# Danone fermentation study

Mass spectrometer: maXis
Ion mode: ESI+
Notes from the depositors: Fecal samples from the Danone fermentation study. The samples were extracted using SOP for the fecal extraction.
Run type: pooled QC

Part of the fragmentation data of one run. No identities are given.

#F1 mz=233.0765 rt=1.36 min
| m/z | rel. int. |
|---|---|
| 104.9679 | 6 |
| 105.0331 | 13 |
| 149.0144 | 5 |
| 160.9918 | 5 |
| 179.0017 | 11 |
| 209.0695 | 11 |
| 215.0249 | 6 |
| 216.0309 | 4 |
| 218.0545 | 4 |
| 233.0786 | 100 |

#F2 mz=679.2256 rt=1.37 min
| m/z | rel. int. |
|---|---|
| 337.0560 | 5 |
| 337.1063 | 72 |
| 338.1037 | 9 |
| 365.1351 | 100 |
| 366.1380 | 27 |

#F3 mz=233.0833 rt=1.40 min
| m/z | rel. int. |
|---|---|
| 97.0547 | 29 |
| 105.0325 | 53 |
| 154.0084 | 28 |
| 160.9936 | 31 |
| 197.0137 | 87 |
| 202.9574 | 27 |
| 209.0659 | 67 |
| 215.0193 | 42 |
| 218.0664 | 100 |
| 227.9469 | 35 |

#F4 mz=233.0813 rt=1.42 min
| m/z | rel. int. |
|---|---|
| 105.0328 | 13 |
| 157.0930 | 4 |
| 158.0849 | 4 |
| 163.0765 | 4 |
| 175.0690 | 6 |
| 197.0128 | 7 |
| 198.9773 | 5 |
| 209.0564 | 4 |
| 215.0215 | 11 |
| 233.0795 | 100 |

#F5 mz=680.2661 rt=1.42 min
| m/z | rel. int. |
|---|---|
| 243.0972 | 5 |
| 337.1037 | 64 |
| 338.1115 | 16 |
| 339.1001 | 6 |
| 365.1352 | 100 |
| 366.0861 | 4 |
| 366.1391 | 28 |

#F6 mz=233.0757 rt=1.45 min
| m/z | rel. int. |
|---|---|
| 77.0389 | 5 |
| 96.0584 | 4 |
| 105.0337 | 15 |
| 197.0113 | 7 |
| 208.8573 | 4 |
| 209.0686 | 5 |
| 210.0621 | 5 |
| 215.0237 | 10 |
| 218.0684 | 5 |
| 233.0779 | 100 |

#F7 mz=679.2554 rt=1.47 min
| m/z | rel. int. |
|---|---|
| 105.0339 | 5 |
| 337.1050 | 64 |
| 338.0984 | 7 |
| 365.1372 | 100 |
| 366.1407 | 28 |

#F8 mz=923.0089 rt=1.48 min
| m/z | rel. int. |
|---|---|
| 245.9347 | 13 |
| 247.9326 | 30 |
| 321.9268 | 21 |
| 341.9367 | 10 |
| 453.9457 | 10 |
| 545.9519 | 13 |
| 565.9662 | 14 |
| 677.9778 | 34 |
| 789.9938 | 48 |
| 923.0151 | 100 |

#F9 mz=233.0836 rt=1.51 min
| m/z | rel. int. |
|---|---|
| 105.0332 | 100 |
| 106.0322 | 21 |
| 149.0148 | 23 |
| 160.9921 | 20 |
| 179.0037 | 38 |
| 197.0101 | 50 |
| 209.0623 | 24 |
| 210.9375 | 38 |
| 215.0182 | 38 |
| 218.0700 | 43 |

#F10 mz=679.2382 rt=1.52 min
| m/z | rel. int. |
|---|---|
| 337.1013 | 63 |
| 338.1074 | 5 |
| 365.1357 | 100 |
| 366.1371 | 21 |

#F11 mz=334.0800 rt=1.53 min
| m/z | rel. int. |
|---|---|
| 105.0374 | 4 |
| 149.0598 | 100 |
| 150.0611 | 19 |
| 246.9904 | 5 |

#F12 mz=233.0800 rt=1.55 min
| m/z | rel. int. |
|---|---|
| 98.9863 | 6 |
| 105.0321 | 34 |
| 160.9923 | 10 |
| 179.0014 | 7 |
| 209.0659 | 10 |
| 213.0583 | 5 |
| 214.9209 | 8 |
| 215.0243 | 9 |
| 218.0703 | 22 |
| 233.0782 | 100 |

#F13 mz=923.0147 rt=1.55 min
| m/z | rel. int. |
|---|---|
| 247.9346 | 14 |
| 319.9376 | 10 |
| 321.9301 | 14 |
| 453.9529 | 10 |
| 543.9708 | 16 |
| 545.9604 | 12 |
| 565.9644 | 25 |
| 677.9788 | 54 |
| 789.9941 | 67 |
| 923.0135 | 100 |

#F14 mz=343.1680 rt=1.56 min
| m/z | rel. int. |
|---|---|
| 105.0329 | 29 |
| 163.0763 | 100 |
| 164.0785 | 11 |

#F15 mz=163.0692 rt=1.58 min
| m/z | rel. int. |
|---|---|
| 105.0100 | 18 |
| 105.0348 | 100 |
| 132.0124 | 18 |
| 139.9824 | 18 |
| 141.9709 | 10 |
| 145.0510 | 13 |
| 156.0052 | 13 |

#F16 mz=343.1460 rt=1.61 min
| m/z | rel. int. |
|---|---|
| 105.0334 | 40 |
| 106.0346 | 9 |
| 163.0759 | 100 |
| 164.0800 | 13 |
| 283.0275 | 5 |

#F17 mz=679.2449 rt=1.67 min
| m/z | rel. int. |
|---|---|
| 337.1053 | 50 |
| 338.0952 | 9 |
| 365.1351 | 100 |
| 366.1359 | 23 |
| 367.1393 | 4 |

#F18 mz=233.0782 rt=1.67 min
| m/z | rel. int. |
|---|---|
| 99.9894 | 11 |
| 105.0312 | 9 |
| 106.0401 | 8 |
| 176.9720 | 8 |
| 191.9326 | 8 |
| 209.0655 | 16 |
| 215.0244 | 28 |
| 217.0287 | 8 |
| 218.0681 | 8 |
| 233.0763 | 100 |

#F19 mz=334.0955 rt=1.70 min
| m/z | rel. int. |
|---|---|
| 105.0356 | 13 |
| 149.0587 | 100 |
| 150.0634 | 13 |
| 151.1068 | 4 |
| 215.0269 | 7 |

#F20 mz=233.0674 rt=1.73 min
| m/z | rel. int. |
|---|---|
| 105.0140 | 48 |
| 105.0284 | 68 |
| 106.0393 | 71 |
| 160.9921 | 46 |
| 179.0071 | 97 |
| 197.0094 | 89 |
| 203.1812 | 49 |
| 209.0603 | 52 |
| 210.9731 | 44 |
| 215.0229 | 100 |

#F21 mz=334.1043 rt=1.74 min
| m/z | rel. int. |
|---|---|
| 105.0290 | 4 |
| 149.0583 | 100 |
| 150.0631 | 29 |
| 197.0161 | 5 |
| 292.7102 | 4 |

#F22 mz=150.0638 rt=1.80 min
| m/z | rel. int. |
|---|---|
| 105.0342 | 100 |
| 110.0062 | 12 |
| 150.0655 | 70 |

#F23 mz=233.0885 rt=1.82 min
| m/z | rel. int. |
|---|---|
| 105.0337 | 100 |
| 160.9937 | 31 |
| 191.1031 | 30 |
| 197.0083 | 43 |
| 209.0488 | 25 |
| 209.0685 | 54 |
| 209.0945 | 45 |
| 214.1412 | 24 |
| 215.0269 | 83 |
| 218.0711 | 42 |

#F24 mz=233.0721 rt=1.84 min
| m/z | rel. int. |
|---|---|
| 105.0354 | 65 |
| 153.9929 | 19 |
| 164.0252 | 20 |
| 179.0064 | 24 |
| 197.0077 | 32 |
| 209.0632 | 100 |
| 215.0265 | 36 |
| 217.1056 | 20 |
| 217.9985 | 24 |
| 218.0707 | 45 |

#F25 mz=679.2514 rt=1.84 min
| m/z | rel. int. |
|---|---|
| 337.1034 | 53 |
| 338.1085 | 10 |
| 365.1383 | 100 |
| 366.1384 | 25 |

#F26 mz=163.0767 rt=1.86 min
| m/z | rel. int. |
|---|---|
| 105.0343 | 36 |
| 117.0492 | 8 |
| 123.0173 | 6 |
| 151.0616 | 10 |
| 161.0116 | 5 |
| 163.0766 | 100 |

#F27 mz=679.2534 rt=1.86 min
| m/z | rel. int. |
|---|---|
| 337.1040 | 53 |
| 338.1104 | 14 |
| 365.1369 | 100 |
| 366.1379 | 24 |

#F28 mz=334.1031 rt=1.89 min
| m/z | rel. int. |
|---|---|
| 105.0329 | 13 |
| 149.0594 | 100 |
| 150.0625 | 19 |
| 215.0255 | 4 |
| 334.1031 | 11 |

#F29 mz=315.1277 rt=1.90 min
| m/z | rel. int. |
|---|---|
| 105.0341 | 10 |
| 149.0599 | 100 |
| 150.0637 | 15 |

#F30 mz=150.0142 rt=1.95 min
| m/z | rel. int. |
|---|---|
| 90.9739 | 10 |
| 95.0397 | 15 |
| 105.0326 | 100 |
| 105.9585 | 15 |
| 106.0353 | 19 |
| 107.9323 | 19 |
| 126.1627 | 30 |
| 148.0397 | 21 |
| 150.0142 | 43 |

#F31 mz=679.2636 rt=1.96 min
| m/z | rel. int. |
|---|---|
| 337.1061 | 35 |
| 338.1054 | 13 |
| 365.1348 | 100 |
| 366.1388 | 21 |

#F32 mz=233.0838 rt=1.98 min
| m/z | rel. int. |
|---|---|
| 105.0311 | 62 |
| 106.0368 | 57 |
| 164.9838 | 31 |
| 179.0005 | 100 |
| 182.9619 | 33 |
| 186.9232 | 31 |
| 197.0123 | 82 |
| 209.0638 | 75 |
| 210.9439 | 30 |
| 215.0240 | 87 |

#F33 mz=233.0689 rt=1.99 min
| m/z | rel. int. |
|---|---|
| 105.0325 | 89 |
| 160.9819 | 24 |
| 168.9722 | 17 |
| 181.0092 | 19 |
| 197.0131 | 21 |
| 206.9256 | 19 |
| 208.9372 | 19 |
| 209.0679 | 100 |
| 215.0238 | 38 |
| 218.0861 | 26 |

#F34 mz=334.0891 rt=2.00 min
| m/z | rel. int. |
|---|---|
| 105.0339 | 10 |
| 149.0598 | 100 |
| 150.0678 | 13 |

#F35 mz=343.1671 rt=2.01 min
| m/z | rel. int. |
|---|---|
| 105.0335 | 25 |
| 163.0744 | 100 |
| 164.0781 | 13 |

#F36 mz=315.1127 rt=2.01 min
| m/z | rel. int. |
|---|---|
| 105.0332 | 11 |
| 149.0593 | 100 |
| 150.0626 | 14 |

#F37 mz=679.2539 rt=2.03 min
| m/z | rel. int. |
|---|---|
| 337.0631 | 4 |
| 337.1053 | 48 |
| 338.1100 | 13 |
| 365.1360 | 100 |
| 366.1379 | 26 |

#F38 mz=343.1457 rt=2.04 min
| m/z | rel. int. |
|---|---|
| 105.0320 | 19 |
| 149.0608 | 5 |
| 163.0480 | 4 |
| 163.0741 | 100 |
| 164.0790 | 10 |

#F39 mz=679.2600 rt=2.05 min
| m/z | rel. int. |
|---|---|
| 337.1026 | 54 |
| 338.1082 | 8 |
| 365.1373 | 100 |
| 366.1388 | 19 |

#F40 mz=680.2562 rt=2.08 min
| m/z | rel. int. |
|---|---|
| 243.1011 | 5 |
| 337.1045 | 38 |
| 338.1075 | 11 |
| 365.1343 | 100 |
| 366.1349 | 18 |

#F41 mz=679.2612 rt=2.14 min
| m/z | rel. int. |
|---|---|
| 337.1046 | 58 |
| 338.1100 | 15 |
| 365.1349 | 100 |
| 366.1415 | 19 |
| 367.1409 | 7 |

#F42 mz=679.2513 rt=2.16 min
| m/z | rel. int. |
|---|---|
| 337.1057 | 71 |
| 338.1093 | 22 |
| 339.1139 | 4 |
| 365.1372 | 100 |
| 366.1421 | 32 |
| 367.1412 | 5 |

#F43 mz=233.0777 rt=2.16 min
| m/z | rel. int. |
|---|---|
| 105.0366 | 19 |
| 160.9894 | 5 |
| 164.9911 | 4 |
| 178.9988 | 9 |
| 197.0164 | 8 |
| 202.0420 | 4 |
| 209.0557 | 8 |
| 215.0565 | 5 |
| 218.0696 | 14 |
| 233.0779 | 100 |

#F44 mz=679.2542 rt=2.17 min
| m/z | rel. int. |
|---|---|
| 337.1061 | 46 |
| 338.1039 | 12 |
| 365.1370 | 100 |
| 366.1385 | 24 |

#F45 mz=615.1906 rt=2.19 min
| m/z | rel. int. |
|---|---|
| 301.0737 | 13 |
| 337.1045 | 100 |
| 338.1093 | 17 |

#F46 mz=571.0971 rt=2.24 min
| m/z | rel. int. |
|---|---|
| 293.0152 | 20 |
| 301.0722 | 100 |
| 302.0765 | 18 |
| 303.0708 | 7 |

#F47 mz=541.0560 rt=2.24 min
| m/z | rel. int. |
|---|---|
| 156.0115 | 45 |
| 157.0134 | 4 |
| 271.0316 | 100 |
| 272.0336 | 12 |
| 273.0288 | 10 |

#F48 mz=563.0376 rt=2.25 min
| m/z | rel. int. |
|---|---|
| 156.0121 | 11 |
| 271.0314 | 22 |
| 272.0350 | 6 |
| 279.0887 | 7 |
| 293.0127 | 100 |
| 294.0155 | 6 |
| 295.0091 | 5 |
| 311.0261 | 4 |
| 345.0018 | 13 |
| 363.0104 | 8 |

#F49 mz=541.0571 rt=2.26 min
| m/z | rel. int. |
|---|---|
| 156.0110 | 37 |
| 271.0318 | 100 |
| 272.0359 | 12 |
| 273.0289 | 8 |

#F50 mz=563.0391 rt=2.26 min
| m/z | rel. int. |
|---|---|
| 108.0477 | 4 |
| 156.0127 | 9 |
| 271.0317 | 21 |
| 272.0014 | 5 |
| 293.0143 | 100 |
| 294.0195 | 16 |
| 295.0112 | 6 |
| 308.9887 | 4 |
| 363.0081 | 5 |

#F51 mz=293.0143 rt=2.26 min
| m/z | rel. int. |
|---|---|
| 105.0325 | 93 |
| 106.0481 | 83 |
| 108.0416 | 83 |
| 214.9935 | 83 |
| 215.0183 | 77 |
| 246.0271 | 77 |
| 269.1063 | 90 |
| 271.0212 | 93 |
| 273.1872 | 73 |
| 279.0880 | 100 |

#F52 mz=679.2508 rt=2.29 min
| m/z | rel. int. |
|---|---|
| 337.1031 | 54 |
| 338.1080 | 16 |
| 365.1349 | 100 |
| 366.1425 | 20 |

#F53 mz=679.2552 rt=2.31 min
| m/z | rel. int. |
|---|---|
| 105.0327 | 4 |
| 337.1065 | 64 |
| 338.1074 | 16 |
| 365.1363 | 100 |
| 366.1421 | 24 |
| 367.1411 | 7 |

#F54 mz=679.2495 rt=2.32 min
| m/z | rel. int. |
|---|---|
| 337.1045 | 56 |
| 338.1111 | 11 |
| 365.1367 | 100 |
| 366.1363 | 26 |

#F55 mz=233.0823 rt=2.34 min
| m/z | rel. int. |
|---|---|
| 105.0339 | 24 |
| 106.0384 | 6 |
| 114.9538 | 6 |
| 133.0519 | 10 |
| 154.9959 | 9 |
| 186.9894 | 6 |
| 197.0152 | 11 |
| 209.0701 | 9 |
| 215.0166 | 11 |
| 233.0800 | 100 |

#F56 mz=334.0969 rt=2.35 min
| m/z | rel. int. |
|---|---|
| 105.0331 | 23 |
| 149.0594 | 100 |
| 150.0643 | 8 |
| 179.0010 | 5 |
| 197.0132 | 10 |
| 293.0117 | 5 |
| 312.0396 | 6 |
| 334.0943 | 20 |

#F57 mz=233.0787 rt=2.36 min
| m/z | rel. int. |
|---|---|
| 105.0451 | 6 |
| 118.9188 | 6 |
| 178.9999 | 9 |
| 181.9903 | 6 |
| 196.9871 | 5 |
| 199.9622 | 6 |
| 209.0646 | 14 |
| 215.0261 | 8 |
| 218.0661 | 10 |
| 233.0776 | 100 |

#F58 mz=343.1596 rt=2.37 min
| m/z | rel. int. |
|---|---|
| 105.0337 | 24 |
| 106.0343 | 5 |
| 163.0755 | 100 |
| 164.0774 | 13 |

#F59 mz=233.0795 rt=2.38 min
| m/z | rel. int. |
|---|---|
| 95.0466 | 6 |
| 105.0339 | 8 |
| 112.9500 | 4 |
| 157.0522 | 4 |
| 179.0038 | 6 |
| 197.0133 | 12 |
| 209.0708 | 5 |
| 215.0227 | 6 |
| 218.0640 | 4 |
| 233.0798 | 100 |

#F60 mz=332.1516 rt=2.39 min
| m/z | rel. int. |
|---|---|
| 105.0346 | 5 |
| 149.0603 | 100 |
| 150.0613 | 26 |
| 151.0675 | 6 |
| 179.0033 | 4 |
| 289.1432 | 5 |
